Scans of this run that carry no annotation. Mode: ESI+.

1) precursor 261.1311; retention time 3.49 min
ions = {99.0395: 17, 162.0058: 19, 163.0072: 17, 177.0053: 16, 186.1121: 16, 190.1215: 15, 200.1270: 27, 225.0552: 14, 227.1329: 14, 261.1305: 100}

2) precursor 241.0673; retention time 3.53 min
ions = {125.0949: 33, 170.1090: 36, 170.9216: 32, 172.0995: 33, 178.9680: 36, 181.0449: 32, 183.1493: 24, 193.0494: 27, 195.1212: 29, 241.0700: 100}

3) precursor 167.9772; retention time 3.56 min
ions = {84.9605: 39, 90.0168: 23, 125.9852: 23, 126.9499: 19, 141.9814: 21, 143.9992: 47, 149.9646: 35, 151.0971: 23, 165.0571: 26, 167.9780: 100}

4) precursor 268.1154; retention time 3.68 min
ions = {137.0943: 47, 164.0039: 50, 172.0963: 100, 186.1155: 66, 187.1182: 50, 191.0715: 50, 197.1646: 65, 235.0089: 50, 247.1647: 48, 268.1185: 92}

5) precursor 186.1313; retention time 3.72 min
ions = {84.9610: 23, 97.9603: 22, 99.0634: 32, 143.9965: 20, 145.1035: 38, 162.0092: 31, 163.1146: 100, 164.1136: 27, 175.1168: 18, 186.1302: 45}

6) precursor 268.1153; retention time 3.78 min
ions = {101.0601: 47, 116.9651: 50, 155.1343: 55, 197.1739: 64, 202.8904: 56, 215.9424: 50, 230.0944: 61, 259.0316: 48, 265.0499: 54, 268.1117: 100}

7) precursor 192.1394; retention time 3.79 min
ions = {111.9815: 37, 116.9954: 35, 119.0497: 93, 124.0867: 39, 140.0411: 52, 167.9539: 35, 167.9793: 100, 169.9842: 48, 170.9717: 34, 188.9124: 34}

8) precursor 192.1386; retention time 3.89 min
ions = {88.0472: 20, 98.9567: 16, 119.0495: 27, 139.9869: 17, 144.9629: 18, 149.9668: 30, 167.9776: 65, 168.9780: 19, 190.0402: 20, 192.1355: 100}

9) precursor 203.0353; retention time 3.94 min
ions = {95.0135: 45, 98.9863: 43, 101.9516: 100, 116.0082: 52, 142.0125: 44, 160.9908: 51, 162.0072: 55, 175.9942: 52, 177.1328: 41, 180.0208: 45}

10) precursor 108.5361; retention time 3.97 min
ions = {87.0055: 57, 89.5045: 29, 97.0258: 65, 97.5140: 74, 97.6143: 4, 98.5122: 100, 106.0326: 24, 106.5266: 30}

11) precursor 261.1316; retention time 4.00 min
ions = {143.9993: 19, 160.9932: 16, 162.0068: 20, 179.9913: 15, 182.9804: 15, 192.9560: 16, 232.0801: 16, 237.1015: 20, 243.0437: 17, 261.1316: 100}

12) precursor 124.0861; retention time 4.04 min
ions = {82.0269: 20, 84.9535: 2, 95.8678: 25, 97.0315: 21, 97.0786: 19, 104.9217: 2, 111.0175: 30, 116.9799: 18, 124.0874: 100}

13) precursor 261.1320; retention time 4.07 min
ions = {101.9493: 21, 115.0781: 19, 143.9996: 35, 182.0264: 20, 192.0397: 19, 221.0023: 18, 221.8247: 20, 227.9246: 20, 240.0367: 18, 261.1293: 100}

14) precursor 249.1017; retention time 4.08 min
ions = {108.0482: 46, 121.0312: 52, 136.0995: 63, 177.0846: 88, 207.1344: 63, 215.0051: 55, 216.0910: 69, 225.0969: 100, 232.0668: 56, 249.0997: 54}

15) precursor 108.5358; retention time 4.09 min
ions = {97.0412: 24, 97.9934: 100}

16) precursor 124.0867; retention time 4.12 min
ions = {88.0225: 25, 100.0291: 24, 118.9382: 24, 124.0890: 100}

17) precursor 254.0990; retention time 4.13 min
ions = {168.0844: 30, 172.0974: 47, 173.1117: 33, 182.0797: 33, 210.0887: 28, 213.9709: 32, 229.9245: 33, 231.9881: 31, 239.1514: 45, 254.0985: 100}

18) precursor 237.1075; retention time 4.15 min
ions = {109.0962: 57, 125.8841: 45, 133.0823: 54, 137.1286: 49, 171.1501: 54, 177.0366: 64, 195.1319: 45, 208.0792: 52, 215.0046: 57, 237.1095: 100}

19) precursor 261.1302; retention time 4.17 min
ions = {84.9606: 19, 136.0737: 19, 139.0397: 17, 162.0041: 17, 172.8502: 16, 208.9951: 24, 222.7965: 16, 235.1146: 16, 239.1774: 20, 261.1293: 100}

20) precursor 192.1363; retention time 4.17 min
ions = {97.9884: 33, 119.0479: 29, 143.0656: 30, 149.9656: 69, 167.9751: 82, 169.9687: 35, 170.0542: 33, 171.0825: 30, 171.9808: 29, 192.1366: 100}

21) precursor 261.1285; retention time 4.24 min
ions = {119.0443: 15, 143.9992: 22, 172.9337: 15, 185.0858: 19, 203.0253: 23, 220.0332: 16, 240.0359: 15, 248.0112: 15, 256.9576: 19, 261.1288: 100}

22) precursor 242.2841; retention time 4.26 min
ions = {107.0871: 14, 142.1564: 12, 181.1982: 17, 182.0958: 13, 184.1999: 12, 186.2184: 13, 197.0168: 15, 217.0795: 12, 226.1880: 12, 242.2824: 100}

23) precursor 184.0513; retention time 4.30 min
ions = {113.9629: 71, 117.0010: 82, 131.0172: 62, 142.9775: 68, 143.0310: 100, 157.1483: 66, 161.0388: 70, 162.0384: 60, 165.0973: 65, 174.0572: 66}

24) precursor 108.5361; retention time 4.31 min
ions = {87.0043: 100, 87.8807: 50, 90.9469: 21, 103.0036: 91}

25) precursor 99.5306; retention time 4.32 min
ions = {88.0242: 85, 97.0077: 92, 97.0292: 100}

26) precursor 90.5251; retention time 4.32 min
ions = {79.0177: 34, 88.0225: 100, 88.9275: 9}

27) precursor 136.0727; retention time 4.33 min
ions = {97.9893: 6, 109.0795: 14, 112.0186: 10, 113.0351: 12, 117.0333: 11, 133.0546: 10, 136.0721: 100}

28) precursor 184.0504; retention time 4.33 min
ions = {97.9685: 27, 103.0581: 29, 122.0083: 36, 131.0163: 100, 141.9591: 82, 159.9688: 60, 161.0428: 30, 162.0333: 29, 164.0414: 40, 170.0359: 44}

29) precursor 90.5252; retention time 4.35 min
ions = {79.0178: 100, 80.0170: 44, 81.5214: 56, 85.5241: 45, 88.0225: 74, 88.5230: 48, 90.5230: 42}

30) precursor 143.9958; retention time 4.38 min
ions = {91.0531: 84, 102.0595: 100, 102.9694: 69, 104.0069: 73, 109.1004: 87, 117.9795: 63, 121.9656: 79, 122.0194: 58, 125.9622: 90, 132.0704: 77}

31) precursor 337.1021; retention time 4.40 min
ions = {245.0958: 32, 267.1083: 36, 280.1006: 35, 295.1019: 35, 297.0603: 32, 300.8796: 43, 321.0610: 33, 331.2074: 38, 335.1688: 34, 337.1033: 100}

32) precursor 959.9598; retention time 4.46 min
ions = {136.0699: 36, 398.1401: 34, 482.8928: 36, 490.5511: 34, 508.0811: 34, 731.8060: 41, 739.9229: 40, 777.1773: 33, 824.0843: 33, 959.9578: 100}

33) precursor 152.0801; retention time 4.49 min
ions = {97.9934: 45, 109.0631: 36, 111.0173: 46, 115.9948: 45, 129.0650: 48, 135.0229: 20, 138.0687: 59, 141.0728: 34, 152.0783: 100}

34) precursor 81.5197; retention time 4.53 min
ions = {77.5186: 51, 79.0189: 100}

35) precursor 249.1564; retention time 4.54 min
ions = {97.9895: 36, 126.9752: 41, 136.0727: 100, 136.0994: 36, 146.0490: 48, 185.0862: 33, 228.0835: 45, 234.1252: 33, 239.2362: 36, 242.0242: 39}

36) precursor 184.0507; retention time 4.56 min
ions = {113.0035: 67, 124.0421: 89, 143.0804: 72, 159.9662: 100, 161.0349: 79, 162.0062: 71, 165.1388: 69, 170.0367: 79, 172.0388: 67, 173.0443: 69}

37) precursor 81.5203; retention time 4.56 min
ions = {79.0209: 100, 79.5201: 42}

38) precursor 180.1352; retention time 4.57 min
ions = {86.9757: 56, 118.0404: 61, 121.0795: 45, 132.0686: 59, 135.9860: 49, 157.9925: 100, 159.0163: 60, 160.0936: 55, 162.9997: 49, 163.0733: 42}

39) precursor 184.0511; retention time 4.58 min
ions = {105.0374: 78, 122.0128: 82, 131.0191: 82, 141.9585: 78, 143.1083: 100, 143.8681: 92, 152.0336: 85, 160.9864: 81, 163.0726: 88, 180.0170: 90}

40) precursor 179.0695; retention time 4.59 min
ions = {101.9510: 58, 112.0734: 78, 114.0924: 31, 118.9402: 46, 150.0450: 34, 157.9894: 66, 160.9747: 24, 161.0620: 100, 162.0156: 62, 162.0640: 46}

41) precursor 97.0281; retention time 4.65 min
ions = {86.9996: 100}

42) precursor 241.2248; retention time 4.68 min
ions = {135.1220: 40, 175.9799: 31, 181.0786: 36, 183.1407: 28, 188.9821: 33, 198.9524: 25, 217.9619: 24, 222.1528: 20, 227.9809: 30, 241.2253: 100}

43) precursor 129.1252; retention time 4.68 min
ions = {110.0243: 46, 111.1190: 100, 114.9690: 42, 116.0288: 75, 118.0334: 68, 119.0182: 73}

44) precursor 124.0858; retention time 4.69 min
ions = {82.0950: 12, 84.0447: 12, 88.0241: 18, 90.0182: 11, 91.0264: 30, 93.0194: 10, 100.0303: 34, 106.0012: 3, 115.1331: 2, 124.0858: 100}

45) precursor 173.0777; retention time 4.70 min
ions = {87.0401: 26, 96.0777: 29, 114.0920: 58, 131.0166: 46, 132.0050: 25, 144.0038: 36, 149.9409: 24, 150.0071: 29, 161.0350: 29, 173.0784: 100}

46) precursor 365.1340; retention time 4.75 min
ions = {136.9286: 28, 163.0627: 27, 172.0942: 28, 204.0098: 28, 254.1011: 61, 303.1670: 31, 305.2476: 45, 324.0247: 28, 327.6674: 30, 365.1342: 100}

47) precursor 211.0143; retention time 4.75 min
ions = {84.9606: 100, 89.0664: 87, 125.9734: 72, 130.0866: 93, 141.9786: 84, 171.9575: 67, 193.0049: 66, 194.0006: 89, 195.1184: 85, 197.0419: 89}

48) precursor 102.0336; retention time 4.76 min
ions = {79.0158: 92, 88.0231: 84, 88.0916: 6, 91.0257: 13, 97.0290: 100, 97.0509: 4, 98.8850: 9, 99.9336: 6}

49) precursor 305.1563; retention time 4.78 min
ions = {153.0016: 58, 192.1497: 61, 213.9042: 57, 224.0329: 40, 226.1089: 41, 228.0984: 43, 264.0497: 50, 303.0597: 40, 303.1844: 51, 305.1571: 100}

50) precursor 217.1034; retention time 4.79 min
ions = {138.9414: 25, 152.0807: 44, 158.0721: 40, 170.0077: 30, 175.0030: 43, 187.1448: 37, 194.9377: 29, 207.0625: 32, 208.0679: 32, 217.1040: 100}

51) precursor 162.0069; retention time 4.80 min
ions = {84.9606: 34, 97.9899: 100, 127.0334: 35, 133.0571: 19, 137.9869: 28, 139.9784: 35, 142.0544: 26, 143.9942: 22, 160.0806: 44, 162.0049: 22}

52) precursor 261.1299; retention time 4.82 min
ions = {123.9775: 27, 130.0675: 35, 171.0982: 27, 196.9666: 29, 199.0228: 24, 221.0255: 31, 221.0669: 26, 238.0505: 35, 251.0234: 24, 261.1306: 100}

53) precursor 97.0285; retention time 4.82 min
ions = {84.2328: 9, 94.2915: 9, 95.0324: 100}

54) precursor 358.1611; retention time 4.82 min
ions = {142.0592: 14, 158.0170: 15, 163.0744: 13, 245.0770: 100, 245.9619: 12, 253.0687: 11, 270.2269: 11, 275.0031: 12, 285.1309: 11, 311.0375: 12}

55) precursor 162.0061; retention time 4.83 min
ions = {84.9624: 42, 117.0399: 50, 118.0487: 67, 121.0551: 34, 138.0195: 33, 139.0679: 33, 139.9813: 100, 152.9917: 53, 154.9901: 33, 159.0685: 34}

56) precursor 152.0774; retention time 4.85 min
ions = {82.0321: 57, 111.0518: 50, 117.0413: 100, 129.0613: 73, 132.0682: 51, 133.0617: 49, 138.0669: 47, 141.0739: 93, 150.0804: 60, 152.0788: 86}

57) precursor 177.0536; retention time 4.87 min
ions = {134.0702: 39, 136.0700: 39, 143.0798: 43, 145.0485: 38, 146.0511: 40, 149.0236: 100, 149.0457: 40, 153.9792: 34, 161.0579: 39, 177.0576: 59}

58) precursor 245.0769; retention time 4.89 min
ions = {84.0795: 22, 87.0477: 28, 143.9945: 18, 144.9916: 22, 172.0955: 34, 180.0250: 22, 196.9636: 21, 204.0237: 22, 212.1194: 20, 245.0771: 100}

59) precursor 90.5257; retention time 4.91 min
ions = {76.6302: 8, 76.6476: 31, 79.5200: 56, 87.0034: 60, 88.0235: 100, 90.5248: 54}

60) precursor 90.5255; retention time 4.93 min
ions = {79.0174: 100, 80.0368: 9, 87.0034: 30, 88.0240: 81, 88.0824: 12}

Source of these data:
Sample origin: Pan troglodytes
Acquired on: maXis
Preparation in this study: Skin swabs extracted; C18 reversed-phase LC-MS/MS, positive mode, maXis qTOF.
Method: C18 reversed-phase, positive mode, maXis
Material: skin swab
Dataset: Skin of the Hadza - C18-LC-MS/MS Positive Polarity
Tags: food, honey, plants, environment
